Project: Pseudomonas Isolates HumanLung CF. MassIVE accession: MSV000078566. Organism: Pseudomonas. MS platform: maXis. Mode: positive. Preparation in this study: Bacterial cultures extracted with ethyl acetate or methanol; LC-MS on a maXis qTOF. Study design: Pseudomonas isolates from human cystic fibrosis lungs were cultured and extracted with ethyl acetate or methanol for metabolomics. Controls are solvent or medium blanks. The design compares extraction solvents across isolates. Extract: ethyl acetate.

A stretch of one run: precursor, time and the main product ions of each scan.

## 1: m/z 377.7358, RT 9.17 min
341.305 / 1.00
359.316 / 0.49
267.271 / 0.31
192.959 / 0.27
342.311 / 0.23
361.888 / 0.22
171.932 / 0.20
202.108 / 0.20
340.258 / 0.20
372.076 / 0.20

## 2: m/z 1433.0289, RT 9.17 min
575.504 / 1.00
576.504 / 0.42
577.514 / 0.20
713.488 / 0.16
716.519 / 0.16
738.498 / 0.13
164.010 / 0.12
712.484 / 0.12
738.542 / 0.12
1433.028 / 0.08

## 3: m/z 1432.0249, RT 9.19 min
575.502 / 1.00
576.506 / 0.60
577.517 / 0.30
716.525 / 0.23
712.486 / 0.14
738.523 / 0.14
717.519 / 0.11
1427.978 / 0.11
578.522 / 0.07
760.483 / 0.07

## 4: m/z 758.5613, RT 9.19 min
184.075 / 1.00
591.520 / 0.15
717.454 / 0.14
167.976 / 0.12
252.958 / 0.10
375.067 / 0.08
413.204 / 0.08
185.082 / 0.08
185.987 / 0.08
442.234 / 0.08

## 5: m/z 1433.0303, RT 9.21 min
575.502 / 1.00
576.506 / 0.35
577.514 / 0.12
716.519 / 0.08
712.483 / 0.07
717.525 / 0.07
739.503 / 0.06
738.497 / 0.06
734.465 / 0.05
480.301 / 0.05

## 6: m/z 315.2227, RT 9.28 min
315.224 / 1.00
313.203 / 0.12
245.062 / 0.09
257.720 / 0.09
221.112 / 0.08
121.087 / 0.08
148.887 / 0.08
255.925 / 0.08
165.162 / 0.08
296.334 / 0.07

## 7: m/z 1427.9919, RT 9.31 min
575.502 / 1.00
576.504 / 0.40
716.523 / 0.17
577.513 / 0.17
738.496 / 0.11
712.491 / 0.09
734.462 / 0.06
717.523 / 0.05
739.508 / 0.05

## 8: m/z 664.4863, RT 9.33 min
523.472 / 1.00
524.474 / 0.32
664.484 / 0.19
525.485 / 0.11
607.383 / 0.05
597.349 / 0.05
452.820 / 0.05
381.304 / 0.05
478.371 / 0.05
97.104 / 0.05

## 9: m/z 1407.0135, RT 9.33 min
549.487 / 1.00
575.501 / 0.74
550.490 / 0.39
1407.032 / 0.32
576.505 / 0.31
577.510 / 0.25
690.510 / 0.18
716.527 / 0.17
551.496 / 0.14
717.532 / 0.11

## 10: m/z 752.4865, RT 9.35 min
752.494 / 1.00
578.516 / 0.29
750.511 / 0.26
709.380 / 0.24
750.008 / 0.17
711.379 / 0.13
710.389 / 0.13
577.515 / 0.11
741.500 / 0.08
133.088 / 0.08

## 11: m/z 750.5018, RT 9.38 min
577.515 / 1.00
709.377 / 0.95
750.509 / 0.63
710.388 / 0.62
711.372 / 0.47
576.505 / 0.38
712.377 / 0.38
589.514 / 0.36
271.081 / 0.33
331.226 / 0.31

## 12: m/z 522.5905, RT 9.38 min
522.595 / 1.00
519.802 / 0.11
489.339 / 0.11
350.685 / 0.10
270.317 / 0.10
409.758 / 0.10
421.345 / 0.10
498.492 / 0.09
319.199 / 0.09
377.734 / 0.09

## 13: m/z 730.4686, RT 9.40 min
730.475 / 1.00
184.073 / 0.74
727.463 / 0.35
727.997 / 0.32
589.514 / 0.27
591.532 / 0.21
728.491 / 0.20
727.556 / 0.14
308.981 / 0.13
105.070 / 0.11

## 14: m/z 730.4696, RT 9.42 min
730.475 / 1.00
184.072 / 0.70
728.494 / 0.34
727.457 / 0.33
589.519 / 0.20
591.533 / 0.20
592.538 / 0.14
727.989 / 0.10
575.490 / 0.08
166.097 / 0.08

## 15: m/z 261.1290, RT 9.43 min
261.129 / 1.00
209.143 / 0.15
259.115 / 0.10
217.149 / 0.09
199.101 / 0.08
160.053 / 0.08
249.291 / 0.08
69.102 / 0.07
172.990 / 0.07
188.078 / 0.07

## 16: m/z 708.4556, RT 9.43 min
708.463 / 1.00
164.009 / 0.33
571.473 / 0.29
184.074 / 0.19
697.481 / 0.14
549.484 / 0.13
669.437 / 0.13
705.542 / 0.13
550.488 / 0.12
706.946 / 0.12

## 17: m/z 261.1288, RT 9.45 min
261.130 / 1.00
175.104 / 0.07
199.131 / 0.07
190.081 / 0.06
217.148 / 0.06
259.077 / 0.06
123.119 / 0.06
208.149 / 0.06
131.047 / 0.05
245.112 / 0.05

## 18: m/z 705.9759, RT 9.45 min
705.985 / 1.00
562.493 / 0.62
703.498 / 0.50
185.097 / 0.46
184.074 / 0.45
144.073 / 0.36
702.491 / 0.36
561.495 / 0.34
518.465 / 0.31
177.132 / 0.29

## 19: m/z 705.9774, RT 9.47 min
705.984 / 1.00
562.484 / 0.42
184.073 / 0.37
563.503 / 0.31
561.480 / 0.27
701.387 / 0.25
703.508 / 0.21
697.475 / 0.19
561.535 / 0.17
528.837 / 0.15

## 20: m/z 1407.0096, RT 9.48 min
575.503 / 1.00
549.492 / 0.56
576.505 / 0.47
1407.021 / 0.28
550.491 / 0.28
690.505 / 0.24
716.516 / 0.23
577.513 / 0.19
308.300 / 0.17
551.516 / 0.14

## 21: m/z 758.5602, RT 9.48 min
184.074 / 1.00
758.564 / 0.44
413.205 / 0.24
478.232 / 0.21
167.977 / 0.19
185.075 / 0.16
441.239 / 0.15
479.229 / 0.12
575.503 / 0.11
226.029 / 0.10

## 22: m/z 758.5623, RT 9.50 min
184.073 / 1.00
185.077 / 0.35
478.230 / 0.31
327.233 / 0.21
185.986 / 0.21
413.214 / 0.19
456.245 / 0.17
441.240 / 0.16
754.742 / 0.15
168.995 / 0.14

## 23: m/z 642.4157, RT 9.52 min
642.421 / 1.00
639.407 / 0.44
640.409 / 0.32
640.449 / 0.12
639.938 / 0.11
640.436 / 0.10
144.076 / 0.10
341.351 / 0.10
419.245 / 0.08
155.095 / 0.08

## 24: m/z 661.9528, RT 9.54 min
523.470 / 1.00
661.960 / 0.52
524.472 / 0.20
659.981 / 0.17
659.480 / 0.14
659.526 / 0.11
653.448 / 0.10
654.443 / 0.10
177.113 / 0.09
472.342 / 0.09

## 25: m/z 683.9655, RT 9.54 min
164.005 / 1.00
683.967 / 0.98
523.473 / 0.73
155.068 / 0.60
177.126 / 0.60
231.171 / 0.57
219.217 / 0.56
383.109 / 0.54
681.475 / 0.54
144.076 / 0.53

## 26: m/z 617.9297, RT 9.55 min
617.930 / 1.00
609.420 / 0.48
173.080 / 0.23
325.275 / 0.20
606.919 / 0.20
337.253 / 0.20
335.261 / 0.19
415.266 / 0.18
133.086 / 0.18
442.311 / 0.18

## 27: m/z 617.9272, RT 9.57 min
617.929 / 1.00
609.912 / 0.99
609.422 / 0.51
615.339 / 0.46
467.352 / 0.42
547.428 / 0.38
287.179 / 0.38
249.125 / 0.37
341.344 / 0.37
515.358 / 0.37

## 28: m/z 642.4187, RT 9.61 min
642.424 / 1.00
639.945 / 0.18
640.447 / 0.13
639.409 / 0.05
210.117 / 0.02
576.880 / 0.02
631.925 / 0.02
631.421 / 0.02
637.472 / 0.02
640.579 / 0.02

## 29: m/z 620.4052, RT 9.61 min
620.410 / 1.00
618.431 / 0.20
617.932 / 0.16
166.089 / 0.05
609.414 / 0.04
243.148 / 0.03
554.325 / 0.03
220.137 / 0.03
298.171 / 0.03
144.080 / 0.03

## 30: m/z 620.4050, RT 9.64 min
620.410 / 1.00
618.432 / 0.15
617.933 / 0.11
609.418 / 0.06
375.195 / 0.03
133.087 / 0.03
609.916 / 0.03
290.174 / 0.02
145.076 / 0.02
180.107 / 0.02

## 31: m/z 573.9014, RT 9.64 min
571.931 / 1.00
565.398 / 0.92
571.313 / 0.80
361.192 / 0.60
236.110 / 0.59
402.809 / 0.57
177.108 / 0.54
309.185 / 0.54
298.675 / 0.53
567.913 / 0.52

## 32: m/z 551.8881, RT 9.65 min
543.389 / 1.00
177.108 / 0.92
481.260 / 0.79
551.889 / 0.75
543.887 / 0.71
519.894 / 0.63
144.076 / 0.53
526.480 / 0.53
210.111 / 0.51
229.017 / 0.51

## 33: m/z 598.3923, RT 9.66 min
598.398 / 1.00
596.417 / 0.27
595.389 / 0.21
595.915 / 0.18
587.909 / 0.10
587.404 / 0.08
177.112 / 0.07
461.268 / 0.06
144.073 / 0.04
577.408 / 0.03

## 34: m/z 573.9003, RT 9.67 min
573.906 / 1.00
565.897 / 0.51
439.246 / 0.47
571.426 / 0.46
569.304 / 0.38
571.333 / 0.36
570.309 / 0.34
571.391 / 0.28
166.100 / 0.28
221.143 / 0.26

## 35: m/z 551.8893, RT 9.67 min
543.879 / 1.00
551.883 / 0.90
543.385 / 0.83
549.925 / 0.65
402.793 / 0.50
488.351 / 0.50
172.173 / 0.49
243.157 / 0.48
415.271 / 0.48
144.076 / 0.47

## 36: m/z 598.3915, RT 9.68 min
598.397 / 1.00
595.917 / 0.21
596.422 / 0.11
595.383 / 0.08
587.907 / 0.07
587.405 / 0.05
177.113 / 0.04
144.078 / 0.04
254.143 / 0.03
210.115 / 0.03

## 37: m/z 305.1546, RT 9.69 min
305.157 / 1.00
149.036 / 0.11
252.760 / 0.10
256.265 / 0.10
303.102 / 0.10
303.147 / 0.09
212.237 / 0.08
256.866 / 0.08
174.886 / 0.08

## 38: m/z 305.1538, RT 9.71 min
305.156 / 1.00
303.116 / 0.15
303.145 / 0.11
63.031 / 0.09
128.096 / 0.08
165.130 / 0.08
228.147 / 0.07
303.179 / 0.06

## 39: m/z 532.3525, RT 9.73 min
532.357 / 1.00
529.878 / 0.10
521.878 / 0.10
521.373 / 0.09
530.384 / 0.09
395.724 / 0.09
177.112 / 0.08
529.315 / 0.07
395.224 / 0.07
485.357 / 0.06

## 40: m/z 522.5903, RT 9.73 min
522.597 / 1.00
248.137 / 0.13
192.967 / 0.12
440.351 / 0.11
456.411 / 0.11
488.338 / 0.10
385.224 / 0.10
417.212 / 0.10
284.814 / 0.09
372.345 / 0.09

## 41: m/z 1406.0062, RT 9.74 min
575.506 / 1.00
549.489 / 0.81
576.503 / 0.47
550.493 / 0.36
690.508 / 0.29
712.486 / 0.23
577.509 / 0.19
1406.018 / 0.19
280.266 / 0.15
718.634 / 0.14

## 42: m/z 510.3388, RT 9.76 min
510.343 / 1.00
508.328 / 0.17
507.328 / 0.11
507.808 / 0.11
507.296 / 0.10
298.316 / 0.08
508.368 / 0.08
254.141 / 0.07
232.130 / 0.07
224.281 / 0.07

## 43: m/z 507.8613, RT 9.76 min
507.867 / 1.00
373.216 / 0.70
499.352 / 0.70
364.724 / 0.68
499.856 / 0.51
505.346 / 0.48
349.268 / 0.39
178.124 / 0.34
276.161 / 0.33
496.823 / 0.32

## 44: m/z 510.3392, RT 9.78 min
510.345 / 1.00
499.352 / 0.19
507.318 / 0.15
500.351 / 0.10
369.747 / 0.10
270.277 / 0.10
490.843 / 0.09
292.736 / 0.08
508.339 / 0.08
303.901 / 0.08

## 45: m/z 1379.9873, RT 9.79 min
549.488 / 1.00
550.488 / 0.36
691.506 / 0.15
690.512 / 0.14
523.472 / 0.10
734.456 / 0.09
551.501 / 0.08
438.017 / 0.07
342.125 / 0.06
288.223 / 0.06

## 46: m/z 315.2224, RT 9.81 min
315.225 / 1.00
313.212 / 0.13
312.785 / 0.11
287.166 / 0.11
167.089 / 0.10
243.170 / 0.10
234.165 / 0.10
71.034 / 0.09
127.150 / 0.09
296.301 / 0.09

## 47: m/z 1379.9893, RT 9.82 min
549.488 / 1.00
550.492 / 0.45
690.500 / 0.17
551.492 / 0.14
1379.992 / 0.11
691.496 / 0.11
390.243 / 0.09
328.287 / 0.09
690.002 / 0.09
352.294 / 0.09

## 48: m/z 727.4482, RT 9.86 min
727.458 / 1.00
184.074 / 0.80
685.429 / 0.23
589.526 / 0.17
504.276 / 0.15
591.531 / 0.14
476.334 / 0.12
673.910 / 0.12
111.083 / 0.11
125.946 / 0.11

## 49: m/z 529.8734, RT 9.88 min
232.129 / 1.00
529.873 / 0.87
521.365 / 0.86
395.223 / 0.62
241.216 / 0.55
527.389 / 0.53
133.090 / 0.47
522.365 / 0.45
114.903 / 0.40
513.446 / 0.40

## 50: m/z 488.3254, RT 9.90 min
488.331 / 1.00
210.111 / 0.20
351.200 / 0.15
486.280 / 0.13
485.287 / 0.11
372.907 / 0.10
477.847 / 0.10
243.154 / 0.08
352.904 / 0.08
129.988 / 0.07

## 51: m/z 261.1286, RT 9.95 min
261.131 / 1.00
175.065 / 0.11
175.087 / 0.07
163.866 / 0.06
188.068 / 0.06
259.157 / 0.05
259.107 / 0.05
176.072 / 0.04
146.058 / 0.04
159.088 / 0.04

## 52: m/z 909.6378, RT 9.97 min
909.650 / 1.00
522.594 / 0.13
906.691 / 0.07
259.167 / 0.07
180.960 / 0.07
184.067 / 0.07
861.563 / 0.07
278.018 / 0.07
589.537 / 0.07
605.886 / 0.07

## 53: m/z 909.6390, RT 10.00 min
909.649 / 1.00
226.952 / 0.09
569.437 / 0.07
137.129 / 0.07
184.070 / 0.06
253.288 / 0.06
133.082 / 0.06
178.169 / 0.06
439.800 / 0.06
419.103 / 0.06

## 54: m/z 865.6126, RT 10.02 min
865.618 / 1.00
760.491 / 0.16
862.677 / 0.10
862.527 / 0.09
734.483 / 0.08
863.516 / 0.08
526.562 / 0.07
526.393 / 0.07
184.070 / 0.07
117.095 / 0.06

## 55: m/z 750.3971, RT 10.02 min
709.379 / 1.00
711.381 / 0.71
710.381 / 0.45
413.270 / 0.41
414.270 / 0.25
577.521 / 0.25
712.385 / 0.20
711.505 / 0.10
155.101 / 0.10
149.133 / 0.09

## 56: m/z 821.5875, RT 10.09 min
821.594 / 1.00
734.473 / 0.10
575.499 / 0.10
819.473 / 0.08
760.492 / 0.08
377.177 / 0.07
549.487 / 0.07
358.221 / 0.07
348.037 / 0.07
127.109 / 0.06

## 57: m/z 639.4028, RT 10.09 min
639.406 / 1.00
284.263 / 0.17
309.985 / 0.14
214.142 / 0.13
459.283 / 0.12
336.917 / 0.11
431.907 / 0.11
637.386 / 0.11
289.127 / 0.11
243.119 / 0.10

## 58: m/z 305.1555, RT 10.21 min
305.158 / 1.00
303.104 / 0.13
302.128 / 0.11
301.131 / 0.10
303.143 / 0.07
250.099 / 0.05
207.064 / 0.05
113.058 / 0.05
149.028 / 0.05
240.875 / 0.05

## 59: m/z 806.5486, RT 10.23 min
806.551 / 1.00
563.500 / 0.95
413.268 / 0.87
564.504 / 0.58
414.272 / 0.34
239.233 / 0.19
265.962 / 0.19
301.138 / 0.18
285.068 / 0.18
803.449 / 0.17

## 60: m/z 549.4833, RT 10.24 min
133.072 / 1.00
481.259 / 0.95
459.368 / 0.92
546.300 / 0.90
262.956 / 0.87
482.267 / 0.87
484.456 / 0.87
192.889 / 0.82
303.219 / 0.82
243.135 / 0.80

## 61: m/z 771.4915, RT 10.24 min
771.486 / 1.00
769.535 / 0.26
226.951 / 0.24
599.509 / 0.18
413.271 / 0.16
195.004 / 0.16
768.463 / 0.15
430.919 / 0.15
362.913 / 0.13
769.501 / 0.13

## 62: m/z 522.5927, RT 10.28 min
522.597 / 1.00
283.261 / 0.15
197.081 / 0.09
317.006 / 0.09
156.137 / 0.08
217.104 / 0.08
270.282 / 0.08
212.091 / 0.07
288.173 / 0.07
309.166 / 0.07

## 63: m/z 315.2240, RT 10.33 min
315.225 / 1.00
313.155 / 0.09
257.183 / 0.08
146.058 / 0.07
186.130 / 0.07
264.294 / 0.07
292.697 / 0.06
199.154 / 0.06
313.201 / 0.06
242.933 / 0.06

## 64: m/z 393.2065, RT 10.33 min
393.210 / 1.00
149.025 / 0.12
271.993 / 0.10
390.253 / 0.09
182.911 / 0.09
357.337 / 0.08
376.355 / 0.08
244.129 / 0.08
375.275 / 0.08
390.198 / 0.07

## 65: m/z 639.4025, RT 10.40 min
639.405 / 1.00
635.448 / 0.11
254.172 / 0.09
637.448 / 0.09
570.321 / 0.09
610.497 / 0.09
226.955 / 0.08
591.451 / 0.08
255.229 / 0.08
401.934 / 0.08

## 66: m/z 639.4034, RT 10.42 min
639.409 / 1.00
637.430 / 0.10
121.100 / 0.07
569.318 / 0.07
513.273 / 0.07
432.917 / 0.07
219.194 / 0.06
400.384 / 0.06
380.190 / 0.06
618.408 / 0.06

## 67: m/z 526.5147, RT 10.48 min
526.518 / 1.00
523.602 / 0.43
283.262 / 0.37
524.597 / 0.32
270.280 / 0.30
284.261 / 0.16
123.110 / 0.15
523.276 / 0.14
455.250 / 0.14
453.248 / 0.12

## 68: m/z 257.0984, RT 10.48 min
257.099 / 1.00
255.150 / 0.17
255.192 / 0.11
174.893 / 0.11
177.081 / 0.11
212.126 / 0.10
210.125 / 0.09
161.089 / 0.08
143.139 / 0.08
175.066 / 0.08

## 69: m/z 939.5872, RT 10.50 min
939.593 / 1.00
734.473 / 0.16
735.479 / 0.12
760.493 / 0.12
761.492 / 0.10
321.175 / 0.10
265.963 / 0.10
236.967 / 0.09
529.322 / 0.09
167.982 / 0.08

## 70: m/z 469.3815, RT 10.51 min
467.391 / 1.00
391.193 / 0.63
466.200 / 0.57
403.164 / 0.54
467.266 / 0.54
109.099 / 0.52
346.946 / 0.52
466.831 / 0.50
467.363 / 0.49
160.859 / 0.47

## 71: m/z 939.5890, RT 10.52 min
939.596 / 1.00
761.485 / 0.15
226.953 / 0.12
760.491 / 0.11
523.603 / 0.10
937.556 / 0.10
734.469 / 0.10
522.605 / 0.08
493.299 / 0.08
317.205 / 0.07

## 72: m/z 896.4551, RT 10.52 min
760.483 / 1.00
896.457 / 0.45
761.485 / 0.33
478.221 / 0.27
226.950 / 0.14
762.484 / 0.14
202.172 / 0.12
548.279 / 0.12
763.529 / 0.12
828.472 / 0.12

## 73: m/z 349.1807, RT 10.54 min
349.183 / 1.00
347.140 / 0.08
347.181 / 0.07
192.834 / 0.07
318.177 / 0.06
275.766 / 0.06
320.178 / 0.05
238.077 / 0.05
224.039 / 0.05
145.105 / 0.05

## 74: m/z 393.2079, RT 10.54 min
393.209 / 1.00
391.195 / 0.13
196.080 / 0.09
136.989 / 0.08
230.944 / 0.08
269.077 / 0.08
391.281 / 0.08
133.957 / 0.08
275.832 / 0.08
317.336 / 0.08

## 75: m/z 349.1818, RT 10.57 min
349.183 / 1.00
160.133 / 0.16
259.163 / 0.08
347.165 / 0.07
287.840 / 0.06
347.224 / 0.06
269.106 / 0.06
307.262 / 0.06
265.959 / 0.06
292.840 / 0.06

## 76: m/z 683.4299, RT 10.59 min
683.434 / 1.00
613.328 / 0.15
492.535 / 0.11
246.116 / 0.09
265.142 / 0.09
349.225 / 0.09
392.185 / 0.09
179.062 / 0.09
240.237 / 0.09
271.963 / 0.09

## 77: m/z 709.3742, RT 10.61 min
120.965 / 1.00
549.485 / 0.97
571.479 / 0.92
550.482 / 0.69
663.434 / 0.64
705.533 / 0.58
219.211 / 0.57
495.261 / 0.56
707.473 / 0.52
298.042 / 0.51

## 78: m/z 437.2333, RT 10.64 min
437.233 / 1.00
420.227 / 0.11
301.189 / 0.10
435.138 / 0.10
435.250 / 0.09
389.165 / 0.09
230.987 / 0.08
374.346 / 0.08
391.334 / 0.08
273.846 / 0.08

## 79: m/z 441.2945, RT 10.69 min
441.298 / 1.00
438.245 / 0.07
299.114 / 0.06
439.240 / 0.05
265.963 / 0.05
298.224 / 0.05
384.001 / 0.05
406.213 / 0.05
226.943 / 0.04
315.159 / 0.04

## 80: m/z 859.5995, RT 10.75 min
441.298 / 1.00
442.301 / 0.37
443.303 / 0.06

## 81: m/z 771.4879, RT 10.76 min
771.490 / 1.00
226.953 / 0.34
195.004 / 0.32
362.924 / 0.27
769.499 / 0.24
430.923 / 0.19
566.885 / 0.18
135.009 / 0.12
498.901 / 0.11
420.883 / 0.11

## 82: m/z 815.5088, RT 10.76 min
815.510 / 1.00
226.950 / 0.15
441.301 / 0.12
317.892 / 0.12
362.933 / 0.12
796.846 / 0.11
270.953 / 0.10
158.962 / 0.10
320.875 / 0.10
456.319 / 0.09

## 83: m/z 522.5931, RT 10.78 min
522.596 / 1.00
360.404 / 0.09
485.933 / 0.09
390.869 / 0.08
283.262 / 0.08
252.992 / 0.08
337.101 / 0.07
503.318 / 0.07
464.336 / 0.07
219.002 / 0.06

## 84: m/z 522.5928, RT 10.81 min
522.596 / 1.00
520.334 / 0.15
270.280 / 0.13
270.315 / 0.12
505.292 / 0.11
331.273 / 0.08
305.347 / 0.08
166.089 / 0.08
281.058 / 0.08
409.858 / 0.08

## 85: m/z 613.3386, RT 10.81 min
613.341 / 1.00
611.390 / 0.14
135.003 / 0.13
611.346 / 0.13
556.575 / 0.12
577.367 / 0.12
108.085 / 0.11
226.976 / 0.11
459.308 / 0.11
166.094 / 0.11

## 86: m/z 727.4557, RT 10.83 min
727.465 / 1.00
226.951 / 0.22
430.914 / 0.15
685.437 / 0.13
454.112 / 0.13
72.953 / 0.12
686.438 / 0.11
725.489 / 0.10
442.291 / 0.09
631.908 / 0.09

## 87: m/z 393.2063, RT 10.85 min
393.209 / 1.00
391.208 / 0.08
390.115 / 0.07
150.032 / 0.07
214.875 / 0.07
258.046 / 0.06
309.162 / 0.06
322.256 / 0.06
390.177 / 0.06
377.339 / 0.06

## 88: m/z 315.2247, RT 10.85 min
315.224 / 1.00
313.229 / 0.18
313.204 / 0.08
174.052 / 0.08
109.060 / 0.08
249.904 / 0.07
213.167 / 0.06
167.018 / 0.06
178.976 / 0.06
267.099 / 0.06

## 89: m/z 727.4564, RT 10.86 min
727.457 / 1.00
685.430 / 0.17
442.301 / 0.15
586.495 / 0.13
686.428 / 0.12
724.252 / 0.11
563.501 / 0.10
135.116 / 0.09
650.457 / 0.08
725.589 / 0.08

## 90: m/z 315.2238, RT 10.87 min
315.226 / 1.00
313.208 / 0.16
137.826 / 0.07
251.230 / 0.07
189.242 / 0.06
131.074 / 0.06
193.805 / 0.05
108.054 / 0.05
133.086 / 0.05
153.070 / 0.05

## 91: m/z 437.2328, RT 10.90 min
437.237 / 1.00
435.342 / 0.13
435.229 / 0.08
149.028 / 0.07
158.994 / 0.06
354.075 / 0.06
209.042 / 0.06
363.337 / 0.06
396.832 / 0.06
417.425 / 0.06

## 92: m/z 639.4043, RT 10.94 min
639.410 / 1.00
569.315 / 0.16
227.956 / 0.12
364.070 / 0.07
635.559 / 0.07
221.115 / 0.07
333.195 / 0.06
200.101 / 0.06
311.296 / 0.06
244.268 / 0.06

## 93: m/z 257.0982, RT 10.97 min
257.100 / 1.00
175.061 / 0.29
104.956 / 0.10
189.083 / 0.09
186.053 / 0.08
207.044 / 0.08
255.150 / 0.08
211.127 / 0.08
89.064 / 0.07
255.187 / 0.07

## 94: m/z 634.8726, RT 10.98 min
226.951 / 1.00
362.928 / 0.85
158.964 / 0.71
430.912 / 0.57
617.413 / 0.35
633.346 / 0.29
294.955 / 0.28
611.381 / 0.27
591.363 / 0.27
631.578 / 0.27

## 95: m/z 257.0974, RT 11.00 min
257.100 / 1.00
226.140 / 0.11
239.149 / 0.10
200.149 / 0.07
202.931 / 0.07
231.876 / 0.07
131.108 / 0.06
162.056 / 0.06
243.079 / 0.06
175.060 / 0.05

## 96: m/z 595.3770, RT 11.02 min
595.383 / 1.00
495.264 / 0.08
159.120 / 0.07
584.364 / 0.06
546.390 / 0.06
199.092 / 0.06
60.039 / 0.06
173.081 / 0.06
317.162 / 0.06
111.043 / 0.06

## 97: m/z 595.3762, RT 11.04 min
595.379 / 1.00
526.293 / 0.09
593.347 / 0.09
525.284 / 0.08
593.394 / 0.07
592.899 / 0.07
469.231 / 0.07
310.303 / 0.06
523.429 / 0.06
166.164 / 0.06

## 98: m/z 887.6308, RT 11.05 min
455.314 / 1.00
885.670 / 0.24
456.318 / 0.20
362.929 / 0.17
226.958 / 0.13
135.001 / 0.13
748.472 / 0.11
469.294 / 0.10
358.056 / 0.09
470.330 / 0.08

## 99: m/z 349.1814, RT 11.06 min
349.184 / 1.00
218.175 / 0.07
347.126 / 0.05
347.254 / 0.04
160.133 / 0.04
347.164 / 0.03
216.920 / 0.03
346.839 / 0.03
294.945 / 0.03
262.964 / 0.03

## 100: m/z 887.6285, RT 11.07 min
455.312 / 1.00
456.315 / 0.23
226.950 / 0.10
270.977 / 0.09
750.489 / 0.09
441.298 / 0.08
558.869 / 0.08
884.541 / 0.08
457.318 / 0.08
469.286 / 0.07
